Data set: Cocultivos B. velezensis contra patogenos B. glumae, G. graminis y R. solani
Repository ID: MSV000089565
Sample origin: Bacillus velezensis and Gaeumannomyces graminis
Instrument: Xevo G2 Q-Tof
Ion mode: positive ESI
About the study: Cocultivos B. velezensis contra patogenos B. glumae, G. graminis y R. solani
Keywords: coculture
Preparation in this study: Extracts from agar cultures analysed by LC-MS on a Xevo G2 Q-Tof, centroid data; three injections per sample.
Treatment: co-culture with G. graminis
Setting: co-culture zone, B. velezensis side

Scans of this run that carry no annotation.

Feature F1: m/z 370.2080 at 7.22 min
#m/z  int
268.1060  0.16
240.0700  0.28
239.0603  0.07
238.0549  0.16
212.0729  0.15
211.0575  0.09
184.0756  0.05
150.0277  0.04
149.0245  1.00
121.0328  0.13

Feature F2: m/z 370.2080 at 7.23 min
#m/z  int
267.0046  0.05
240.0739  0.27
239.0537  0.09
238.0558  0.29
212.0772  0.29
211.0632  0.11
196.0796  0.06
183.0753  0.07
150.0325  0.14
149.0258  1.00
121.0337  0.15
94.0456  0.06

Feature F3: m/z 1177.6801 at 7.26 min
#m/z  int
1177.6771  1.00
567.2969  0.01
497.6063  0.01

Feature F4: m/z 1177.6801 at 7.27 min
#m/z  int
1177.6777  1.00
752.1796  0.01
743.4108  0.01
315.1879  0.01
162.8923  0.01

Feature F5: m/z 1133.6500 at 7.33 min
#m/z  int
1133.6522  1.00

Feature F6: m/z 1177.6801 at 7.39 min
#m/z  int
1177.6794  1.00
1110.3209  0.01
743.4086  0.01
257.1365  0.01
243.1154  0.01

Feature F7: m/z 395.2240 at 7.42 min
#m/z  int
395.2232  1.00
342.8355  0.03
305.1023  0.10
290.8362  0.04
243.1162  0.05
236.1573  0.03
191.1068  0.04
175.0757  0.04
158.9721  0.03
149.1428  0.03
147.1208  0.03
135.0797  0.04
121.1066  0.05
119.0916  0.04
111.0511  0.03
95.0886  0.03
81.0737  0.03
69.0705  0.03

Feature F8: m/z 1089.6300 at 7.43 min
#m/z  int
1089.6257  1.00
639.3796  0.01

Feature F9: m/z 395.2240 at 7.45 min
#m/z  int
395.2253  1.00
303.1693  0.05
268.2122  0.04
214.1274  0.04
191.1112  0.12
178.0518  0.04
177.1332  0.30
175.0830  0.08
161.1368  0.04
150.1461  0.05
137.0985  0.05
131.0889  0.05
126.0953  0.04
121.0684  0.07
119.0483  0.05
116.0612  0.05
107.0857  0.04
95.0910  0.04

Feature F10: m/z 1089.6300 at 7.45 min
#m/z  int
1089.6262  1.00
865.0970  0.01
647.1684  0.01
639.3687  0.01
243.1238  0.01

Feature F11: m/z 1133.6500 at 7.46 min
#m/z  int
1133.6516  1.00
683.3828  0.01

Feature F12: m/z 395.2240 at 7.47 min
#m/z  int
395.2272  1.00
335.2869  0.05
254.9968  0.08
192.1142  0.09
191.1094  0.46
178.1386  0.11
177.1271  0.21
175.0818  0.10
172.1207  0.05
137.1024  0.09
124.0424  0.06
121.0604  0.05
119.0501  0.05
117.0809  0.05
109.0680  0.09
91.0597  0.08
79.0541  0.09
77.0441  0.05

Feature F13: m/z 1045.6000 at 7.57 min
#m/z  int
1045.6000  1.00
595.3381  0.01
523.2791  0.01
463.2589  0.01
287.1536  0.01

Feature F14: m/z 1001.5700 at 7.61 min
#m/z  int
1001.5705  1.00
567.3088  0.01
551.3137  0.01
463.2593  0.01
435.2231  0.01
287.1492  0.01
244.1302  0.01
214.1228  0.01

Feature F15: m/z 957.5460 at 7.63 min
#m/z  int
957.5449  1.00
523.2838  0.01
507.2871  0.02
479.2535  0.01
419.2314  0.01
331.1758  0.01
287.1502  0.01
243.1257  0.01
214.1207  0.01
200.1064  0.01
199.0956  0.01

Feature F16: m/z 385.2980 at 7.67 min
#m/z  int
385.3027  1.00
287.8503  0.03
275.0115  0.03
269.8506  0.03
258.8989  0.03
252.8786  0.04
250.2640  0.03
205.8927  0.03
149.1382  0.03
135.1225  0.03
120.8956  0.03
93.0750  0.03
81.0708  0.04

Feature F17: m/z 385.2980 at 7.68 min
#m/z  int
385.3001  1.00
339.9945  0.05
334.0252  0.04
296.1052  0.06
287.8564  0.05
227.0325  0.11
211.1013  0.05
137.1335  0.08
129.0586  0.04
95.0941  0.05

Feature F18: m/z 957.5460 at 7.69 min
#m/z  int
957.5453  1.00
523.2834  0.01
507.2899  0.01
435.2233  0.01
419.2333  0.01
331.1710  0.01
287.1550  0.01
271.1575  0.01
243.1275  0.01
214.1208  0.01
200.1058  0.01
199.0971  0.01
155.0716  0.01

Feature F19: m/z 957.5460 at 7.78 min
#m/z  int
957.5416  1.00
523.2773  0.01
507.2831  0.02
435.2263  0.01
419.2314  0.01
331.1755  0.01
287.1518  0.01
243.1258  0.01
214.1204  0.01
199.0974  0.01

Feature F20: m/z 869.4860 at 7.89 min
#m/z  int
869.4892  1.00
435.2246  0.01
419.2336  0.02
391.2028  0.01
331.1785  0.02
287.1544  0.01
271.1548  0.01
243.1232  0.02
214.1229  0.01
200.1063  0.01
199.0972  0.01
186.0879  0.01
185.0804  0.01
171.0673  0.01
156.0789  0.01
155.0722  0.01
142.0637  0.01
111.0434  0.01

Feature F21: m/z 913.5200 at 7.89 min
#m/z  int
913.5167  1.00
463.2544  0.02
435.2161  0.01
375.2066  0.02
287.1504  0.01
271.1547  0.01
257.1373  0.01
227.1308  0.01
214.1230  0.01
199.0953  0.02
186.0891  0.01
184.1057  0.01
170.0971  0.01
156.0777  0.01
155.0690  0.01
142.0637  0.01
141.0547  0.01
111.0440  0.01

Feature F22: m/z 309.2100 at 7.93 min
#m/z  int
250.9028  0.20
245.8949  0.12
227.8838  0.53
223.7979  0.08
210.8818  0.12
209.8773  1.00
164.0767  0.08
162.1080  0.11
161.1031  0.90
147.0548  0.08
146.0760  0.15
135.0462  0.82
129.0375  0.09
107.0524  0.16
105.0737  0.07
91.0582  0.07
88.0783  0.08
77.0418  0.20

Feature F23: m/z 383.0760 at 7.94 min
#m/z  int
267.0208  0.09
211.9504  0.06
210.9576  0.17
204.0949  0.05
177.9822  0.09
176.9739  0.07
172.1198  0.18
165.1322  0.04
148.0255  0.12
140.1470  0.05
139.8836  0.05
116.0557  1.00
98.1003  0.06
91.0561  0.07
90.0207  0.11
88.0251  0.60
59.9910  0.11

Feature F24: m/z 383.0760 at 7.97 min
#m/z  int
285.0363  0.07
266.0098  0.07
239.9863  0.05
210.9595  0.06
204.0912  0.26
179.9664  0.04
178.9760  0.04
170.1039  0.06
162.0394  0.07
150.9081  0.04
148.0300  0.08
116.0562  0.99
109.0703  0.05
88.0235  1.00
57.0691  0.04

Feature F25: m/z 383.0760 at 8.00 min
#m/z  int
268.0360  0.06
239.1618  0.06
234.0189  0.17
229.0703  0.09
205.9312  0.06
180.1037  0.06
179.9852  0.09
177.9744  0.07
173.1192  0.06
172.1220  0.06
160.0826  0.08
142.0316  0.07
141.8858  0.05
136.0093  0.05
116.0542  1.00
97.0666  0.10
95.0936  0.06
88.0251  0.99

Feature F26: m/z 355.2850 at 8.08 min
#m/z  int
355.2849  0.11
236.0442  0.18
234.0449  0.39
179.9751  0.08
172.1171  0.31
150.9553  0.10
148.9426  0.11
146.0036  0.14
145.9886  0.14
141.1512  0.10
140.1446  1.00
123.9085  0.07
117.0619  0.10
116.0560  0.28
98.0981  0.24
85.0079  0.09
59.9887  0.12
57.0726  0.09

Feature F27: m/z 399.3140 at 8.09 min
#m/z  int
399.3143  1.00
387.2088  0.02
338.3794  0.02
310.3279  0.03
246.2286  0.02
234.0426  0.02
229.0771  0.02
149.0615  0.03
136.1307  0.02
134.0023  0.02
129.0173  0.26
125.0997  0.03
117.0588  0.03
105.0786  0.02
101.0613  0.02
95.0912  0.02
86.0982  0.02
85.0227  0.02

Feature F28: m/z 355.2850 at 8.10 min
#m/z  int
355.2878  0.07
236.0365  0.23
234.0401  0.49
179.9811  0.10
172.1172  0.50
164.0080  0.07
148.9527  0.08
148.0023  0.12
146.0038  0.26
141.1528  0.14
140.1461  1.00
121.9149  0.08
116.0562  0.62
109.9048  0.08
98.0991  0.39
89.9425  0.08
85.0138  0.12
84.0842  0.13

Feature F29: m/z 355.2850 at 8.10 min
#m/z  int
355.2828  0.07
236.0619  0.08
236.0372  0.14
234.0414  0.34
177.9796  0.09
172.1194  0.30
162.0441  0.11
151.9702  0.05
146.0088  0.09
141.1510  0.10
140.1467  1.00
123.9175  0.06
121.9136  0.12
116.0561  0.33
98.0983  0.14
91.9405  0.06
89.9442  0.15
84.0838  0.07

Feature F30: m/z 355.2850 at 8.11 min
#m/z  int
355.2835  0.17
236.0394  0.26
235.0473  0.09
234.0425  0.29
177.9761  0.08
172.1193  0.44
166.0138  0.08
148.9511  0.07
146.0056  0.12
141.1517  0.11
140.1471  1.00
123.9109  0.09
121.9155  0.14
117.0569  0.09
116.0555  0.49
110.9331  0.07
98.0991  0.12
91.9424  0.09
